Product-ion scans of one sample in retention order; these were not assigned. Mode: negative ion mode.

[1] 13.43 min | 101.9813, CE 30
57.8159 85
77.0865 100

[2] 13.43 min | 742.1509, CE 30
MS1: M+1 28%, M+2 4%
61.9886 100

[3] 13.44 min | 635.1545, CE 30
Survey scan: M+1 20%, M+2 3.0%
79.9447 42
84.0095 100
88.0414 47
90.0705 49
163.8277 47
449.0636 56

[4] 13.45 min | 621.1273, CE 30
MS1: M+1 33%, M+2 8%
203.0845 83
244.2345 84
320.6586 87
448.0207 100

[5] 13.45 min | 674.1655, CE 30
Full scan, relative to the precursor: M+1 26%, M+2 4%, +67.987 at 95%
84.0094 100
212.8405 5
218.0077 5
220.1631 5
244.0237 4
280.3168 5
318.9330 5
470.2617 7

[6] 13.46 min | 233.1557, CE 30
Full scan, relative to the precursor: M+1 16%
233.1073 1
233.1171 1
233.1555 100
233.2044 1

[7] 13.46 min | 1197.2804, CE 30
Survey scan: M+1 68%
87.9867 46
97.4421 100
97.7193 36
129.4015 41
153.9759 35
170.5047 36
378.2042 41

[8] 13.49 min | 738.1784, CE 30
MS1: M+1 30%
55.9674 3
84.0094 100
85.0131 3
107.0356 4
222.7523 4
255.9338 4
279.2349 8

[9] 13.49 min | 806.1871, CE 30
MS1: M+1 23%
61.9886 100
772.4490 1

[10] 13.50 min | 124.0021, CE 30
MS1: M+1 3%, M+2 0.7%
58.1478 94
62.2549 74
66.6596 80
70.3298 100
98.6029 86
102.9776 80
107.9267 75

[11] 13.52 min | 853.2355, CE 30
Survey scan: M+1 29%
64.8876 34
222.9703 40
297.2368 30
667.1334 44
687.1424 67
692.6077 35
707.1473 64
772.4049 54
853.2309 100

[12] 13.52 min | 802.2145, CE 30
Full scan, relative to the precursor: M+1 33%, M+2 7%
67.8861 18
84.0093 100
112.9864 2
312.2452 2
588.1905 2
655.5818 2
675.0004 2
773.5037 2

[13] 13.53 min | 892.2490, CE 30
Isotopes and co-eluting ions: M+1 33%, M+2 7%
68.0701 27
84.0094 100
166.9786 3
601.1006 5
627.1248 4
667.1379 5
687.1376 8
707.1390 7
772.8859 5

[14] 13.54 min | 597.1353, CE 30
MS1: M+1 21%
74.0805 92
84.7171 76
102.2708 100
105.5710 86
165.6460 84
173.0110 85
202.7447 85
276.5125 94

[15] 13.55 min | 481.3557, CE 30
69.0588 10
79.9577 5
96.9604 100
149.0612 6
253.2192 4
339.3766 3
481.3572 26

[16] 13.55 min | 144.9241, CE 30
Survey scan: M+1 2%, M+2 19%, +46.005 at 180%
55.9039 8
62.4987 8
62.7858 8
67.7991 54
67.8030 20
97.4393 45
115.9211 100
128.2977 8

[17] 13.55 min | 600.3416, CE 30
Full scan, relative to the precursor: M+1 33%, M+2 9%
53.8979 2
60.0367 2
84.0094 100
253.0939 7
279.2346 29
319.7336 3
514.0328 3
515.2338 3
515.3199 3
532.5237 2

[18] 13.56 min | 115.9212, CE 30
52.0601 79
57.0852 77
61.0708 85
77.9132 82
77.9179 78
79.9400 76
84.0342 81
91.0052 86
93.8817 99
97.9106 93
98.0952 88
106.0554 86
106.9804 77
109.0696 100

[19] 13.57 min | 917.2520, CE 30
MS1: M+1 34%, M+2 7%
68.0130 100
70.8783 13
74.1050 11
79.0769 12
387.2484 14
751.1791 42
772.7625 24
917.2493 58

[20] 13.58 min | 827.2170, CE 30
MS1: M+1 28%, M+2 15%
84.0093 100
283.2290 56
654.4930 70
772.8132 80

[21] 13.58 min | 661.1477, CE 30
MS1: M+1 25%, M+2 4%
61.9887 34
169.1249 28
374.6885 37
383.7890 28
551.0661 35
661.1452 100

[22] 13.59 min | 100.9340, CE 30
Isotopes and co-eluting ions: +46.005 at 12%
51.8180 16
53.0489 18
60.5806 16
68.2273 100
68.7342 16
75.0914 16
84.1826 16
96.3012 18
97.4385 50

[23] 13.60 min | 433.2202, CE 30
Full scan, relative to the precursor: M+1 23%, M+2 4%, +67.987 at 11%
78.9595 24
112.9860 100
185.1190 22
193.2030 4
207.1013 7
277.2226 4
288.2272 4
297.2449 93
297.2792 5
305.1903 4
365.2321 91
366.2376 7
389.3081 11
408.2791 4

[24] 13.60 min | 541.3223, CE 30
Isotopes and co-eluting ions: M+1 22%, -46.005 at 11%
61.9886 2
79.9577 45
80.9654 3
84.0094 8
97.0490 2
99.9944 2
103.9385 2
163.0773 7
195.0787 2
243.0336 5
256.2374 3
458.9702 2
541.3224 100

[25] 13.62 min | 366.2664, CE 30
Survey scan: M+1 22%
56.9960 5
141.9599 7
185.1195 22
185.9511 5
186.1227 25
207.1016 4
297.2467 7
298.2478 100
302.0660 4
318.2173 5
324.2851 4

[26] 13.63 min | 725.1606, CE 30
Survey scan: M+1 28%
61.9887 76
121.0299 44
149.0615 47
207.1000 25
220.9530 21
241.2227 25
327.1899 22
341.1043 37
463.9355 20
542.3185 25
554.4246 21
725.1667 100

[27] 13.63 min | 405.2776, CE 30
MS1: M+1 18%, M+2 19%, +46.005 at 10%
56.9960 29
67.8959 100
70.0231 13
84.0094 57
174.0711 12
252.9821 15
273.1135 13
298.8532 14

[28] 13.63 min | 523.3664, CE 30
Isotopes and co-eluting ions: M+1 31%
96.9603 57
162.0698 58
177.0928 72
281.1777 34
293.8531 33
325.0271 34
477.3595 100
481.9828 35
488.9848 38
523.3737 63

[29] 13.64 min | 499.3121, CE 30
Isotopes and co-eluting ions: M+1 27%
67.9997 2
68.0037 4
96.9605 3
108.0121 1
146.0145 1
494.5185 1
499.3120 100

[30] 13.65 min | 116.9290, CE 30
50.5750 71
54.1741 81
70.5041 100
72.7544 79
85.1039 78

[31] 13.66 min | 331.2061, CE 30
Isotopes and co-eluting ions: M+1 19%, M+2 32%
92.9290 100
125.8776 73
198.9479 72
240.2466 86
264.2698 86

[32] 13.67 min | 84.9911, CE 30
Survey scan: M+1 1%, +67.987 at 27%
55.9674 84
60.9494 76
61.9504 79
62.0591 100
63.0028 89
63.0295 79
65.0288 78
73.0711 87

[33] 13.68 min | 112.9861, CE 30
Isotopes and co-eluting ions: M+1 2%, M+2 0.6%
51.5226 81
70.3131 78
88.1732 100

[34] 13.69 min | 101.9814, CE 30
63.9536 100
78.3503 94
88.5810 96

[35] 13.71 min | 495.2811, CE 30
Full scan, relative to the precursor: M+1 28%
55.0311 2
55.0336 7
78.9591 4
96.9605 92
137.0423 2
152.9965 9
222.8779 2
233.9595 2
403.2625 3
493.6682 2
495.2785 100

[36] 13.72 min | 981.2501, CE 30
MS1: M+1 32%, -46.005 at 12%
348.1017 36
609.2737 43
807.0617 39
961.2510 40
981.2385 100

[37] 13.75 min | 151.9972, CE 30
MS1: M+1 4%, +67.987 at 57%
52.9457 17
62.4736 16
68.1648 100
82.3757 17
84.9911 35
97.4390 67
134.5438 16

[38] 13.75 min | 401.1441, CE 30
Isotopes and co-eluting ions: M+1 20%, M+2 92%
99.0307 13
329.1922 45
365.1680 100
370.1377 15
386.7283 15
401.1425 37

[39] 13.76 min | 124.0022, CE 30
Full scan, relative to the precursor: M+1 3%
70.3279 100
78.9266 58
88.7180 60
117.1025 60

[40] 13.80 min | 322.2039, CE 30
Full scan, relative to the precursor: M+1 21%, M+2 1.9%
69.8946 38
89.9214 20
89.9960 17
141.9607 41
275.2035 100
322.2050 67

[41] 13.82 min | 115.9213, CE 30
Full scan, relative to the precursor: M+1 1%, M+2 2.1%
81.2854 98
99.5901 100

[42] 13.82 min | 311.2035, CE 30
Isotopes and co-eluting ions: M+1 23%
149.0978 66
150.1012 2
183.0132 2
311.2034 100

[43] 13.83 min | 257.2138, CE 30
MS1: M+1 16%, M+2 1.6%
59.0142 100
67.8936 9
75.0090 1
257.2136 62

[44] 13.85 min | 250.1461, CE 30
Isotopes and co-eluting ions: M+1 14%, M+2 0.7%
250.0920 1
250.1028 1
250.1459 100
250.1997 1

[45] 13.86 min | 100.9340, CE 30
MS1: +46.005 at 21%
73.7544 100
78.5373 97
82.5418 87

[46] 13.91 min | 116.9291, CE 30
67.3439 21
67.5798 20
67.9188 53
67.9229 100
74.1608 18
75.5074 17
82.3117 19
97.4380 91

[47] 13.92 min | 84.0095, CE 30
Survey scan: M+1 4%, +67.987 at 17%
69.1227 100

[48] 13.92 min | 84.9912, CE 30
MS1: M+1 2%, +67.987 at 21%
54.5547 38
69.5274 100

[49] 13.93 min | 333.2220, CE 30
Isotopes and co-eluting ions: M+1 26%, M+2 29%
68.4086 100
69.1630 24
90.1328 23
97.4408 44
140.0909 26
297.2428 27

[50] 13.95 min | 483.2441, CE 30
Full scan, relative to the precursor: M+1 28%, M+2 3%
79.9577 21
96.9604 6
136.0537 2
149.0615 16
150.0646 1
152.9962 1
165.0567 1
229.0188 15
253.2176 1
255.2348 7
385.2757 2
403.2872 21
404.2904 2
483.2440 100

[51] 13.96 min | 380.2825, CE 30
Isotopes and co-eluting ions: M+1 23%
74.0250 75
264.3165 13
282.1411 12
293.1611 11
296.6885 10
318.2458 29
320.2718 11
336.2570 49
342.8488 13
357.7763 10
380.2826 100

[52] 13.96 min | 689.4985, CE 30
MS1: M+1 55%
52.9377 3
101.0329 3
136.0351 3
137.9555 3
255.2338 16
299.2607 100
300.2655 7
319.2253 7
353.9924 3
367.2486 51
389.2724 4
443.7479 4
621.5106 13

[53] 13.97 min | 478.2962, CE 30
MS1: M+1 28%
78.9593 55
84.0093 6
89.0692 3
96.9603 2
96.9700 6
152.9965 25
171.0073 25
272.7299 3
377.3221 3
404.2594 4
478.2966 100

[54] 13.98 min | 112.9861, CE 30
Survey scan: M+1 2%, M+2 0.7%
67.9713 100
79.6451 14
81.1645 14
84.2055 12
87.8284 13
88.1110 13
92.3686 13
97.4398 61

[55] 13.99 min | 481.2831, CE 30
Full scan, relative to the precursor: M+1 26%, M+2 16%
96.9603 9
97.9470 4
99.8984 4
121.0300 66
155.1446 39
481.2855 100

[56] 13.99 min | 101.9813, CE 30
67.1939 100
71.9438 89
75.0193 88
95.3109 93

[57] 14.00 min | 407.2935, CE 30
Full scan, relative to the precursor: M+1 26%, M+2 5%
84.0094 100
90.9076 1
211.8749 1
320.2319 3
322.2471 4

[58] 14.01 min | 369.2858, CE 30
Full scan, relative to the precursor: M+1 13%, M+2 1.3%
134.0300 28
301.2676 100

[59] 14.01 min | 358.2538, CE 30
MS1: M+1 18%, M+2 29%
122.0833 84
128.1215 75
167.9526 80
208.0878 100
273.3303 93

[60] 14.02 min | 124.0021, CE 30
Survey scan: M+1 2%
57.3936 19
60.2544 17
68.2162 100
97.4364 40
97.4424 42
122.4258 18

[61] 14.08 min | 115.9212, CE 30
55.7372 88
57.1839 84
68.5602 100
73.4958 85
110.9528 84
112.9541 89

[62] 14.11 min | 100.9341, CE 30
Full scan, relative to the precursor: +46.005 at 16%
52.2597 70
62.2297 75
63.1754 77
64.9763 78
82.3326 84
83.3576 100

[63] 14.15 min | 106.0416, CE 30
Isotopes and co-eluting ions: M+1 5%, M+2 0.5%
69.1713 100
69.1752 90
90.5499 44
97.4386 79

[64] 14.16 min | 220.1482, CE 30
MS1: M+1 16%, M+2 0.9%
60.9615 1
69.0573 1
84.9911 4
112.9859 1
198.9559 1
205.1243 10
220.1480 100

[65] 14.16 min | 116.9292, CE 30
51.1947 88
52.1645 89
58.1075 100
60.9946 89
85.1337 87

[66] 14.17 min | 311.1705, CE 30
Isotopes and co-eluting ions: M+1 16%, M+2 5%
79.9585 1
183.0129 11
225.2238 2
311.1705 100

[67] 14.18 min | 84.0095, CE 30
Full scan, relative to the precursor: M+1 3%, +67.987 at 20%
70.4994 93
76.7421 54
84.0096 100

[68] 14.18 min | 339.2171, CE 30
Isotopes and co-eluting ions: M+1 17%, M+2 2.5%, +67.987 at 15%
50.0597 1
59.0142 86
92.8606 2
108.9916 8
127.0023 5
163.0334 2
183.0134 4
271.2019 2
271.2292 100
271.2750 2
272.2357 5
278.9685 2
339.2183 78

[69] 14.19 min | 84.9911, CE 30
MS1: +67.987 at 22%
69.5256 86
69.5287 100
72.7297 60
80.5163 62

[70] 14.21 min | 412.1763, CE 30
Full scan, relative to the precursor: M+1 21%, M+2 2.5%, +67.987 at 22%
50.9465 6
62.9309 6
121.0303 27
305.1774 33
322.1299 6
345.1698 82
346.1753 9
389.1602 100

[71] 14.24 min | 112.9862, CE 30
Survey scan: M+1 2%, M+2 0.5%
50.5910 93
53.9690 100
67.5785 96
90.1211 97

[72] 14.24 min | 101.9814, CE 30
67.9690 100
67.9718 61
67.9746 66

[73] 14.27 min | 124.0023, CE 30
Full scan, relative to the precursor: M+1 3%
51.8877 74
52.1623 70
89.4423 83
97.4397 100
119.7140 84

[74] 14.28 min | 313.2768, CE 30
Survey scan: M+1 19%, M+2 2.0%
58.0800 1
74.0250 1
102.0561 1
141.1290 1
155.1446 1
242.0818 1
267.2720 2
295.2663 2
304.9380 1
311.2610 1
313.2765 100

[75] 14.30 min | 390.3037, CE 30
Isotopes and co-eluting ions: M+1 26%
69.0306 1
128.1086 2
130.0880 100
131.0911 2
225.8018 1
248.7782 1
255.2354 2
390.3038 90

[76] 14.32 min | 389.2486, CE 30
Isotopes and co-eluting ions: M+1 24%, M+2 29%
130.0881 100
159.8147 26
171.1129 30
177.1478 32

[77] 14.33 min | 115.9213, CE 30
50.8090 84
59.1034 100
60.5698 82
64.3559 92
72.3640 84

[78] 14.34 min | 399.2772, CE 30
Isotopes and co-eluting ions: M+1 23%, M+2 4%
56.0731 95
63.7104 95
63.7775 89
63.9111 91
70.6324 100
100.7952 92
118.5436 89
135.9840 90
179.2648 88
180.4317 90
201.3745 97

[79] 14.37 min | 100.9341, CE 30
68.3635 51
68.3675 100
92.1426 31
95.2228 26
97.4405 84

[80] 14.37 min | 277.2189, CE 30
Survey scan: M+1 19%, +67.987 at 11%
60.8984 1
67.9570 2
92.1021 1
277.2188 100

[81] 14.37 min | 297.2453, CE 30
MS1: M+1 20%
59.0142 69
185.1194 4
233.7727 3
297.2453 100

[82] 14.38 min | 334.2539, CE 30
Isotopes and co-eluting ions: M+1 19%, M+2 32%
98.9025 67
106.0961 67
131.8598 72
252.0975 100
297.8990 66

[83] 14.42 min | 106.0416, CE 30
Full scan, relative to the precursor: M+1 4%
53.4655 9
67.7812 100
82.8451 9
97.4377 44

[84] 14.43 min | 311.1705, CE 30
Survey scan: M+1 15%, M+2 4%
85.9259 1
88.9418 1
183.0133 6
184.0206 2
269.2120 1
311.1706 100

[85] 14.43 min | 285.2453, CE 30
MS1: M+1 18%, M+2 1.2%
59.0142 98
75.0090 2
285.2451 100

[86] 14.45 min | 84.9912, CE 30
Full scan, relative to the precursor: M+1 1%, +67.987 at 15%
52.8751 38
56.3159 35
58.4724 37
69.5276 100
71.0612 46
71.2449 36
77.9782 40

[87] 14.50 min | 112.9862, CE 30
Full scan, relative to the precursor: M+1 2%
68.4376 100
68.4417 50
73.4804 26
74.9153 31
97.4379 80
97.4450 24

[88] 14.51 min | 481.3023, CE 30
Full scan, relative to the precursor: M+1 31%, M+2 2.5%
67.9650 3
67.9689 4
96.9606 21
481.3022 100

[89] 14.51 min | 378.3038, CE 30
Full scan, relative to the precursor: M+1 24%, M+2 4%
56.0636 2
112.9035 2
114.0931 2
116.0723 100
122.9764 27
334.3132 4
340.7019 2
360.2227 2
378.3039 90

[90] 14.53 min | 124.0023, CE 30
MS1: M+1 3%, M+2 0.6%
57.3604 75
72.5966 100
107.3493 83

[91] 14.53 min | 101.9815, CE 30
50.6856 40
50.7255 45
63.9910 42
65.6529 50
68.2649 83
68.2679 100
68.2711 100
73.6296 48
84.9797 45
90.4359 45
97.4400 80

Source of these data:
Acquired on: Thermo Scientific Q Exactive Plus
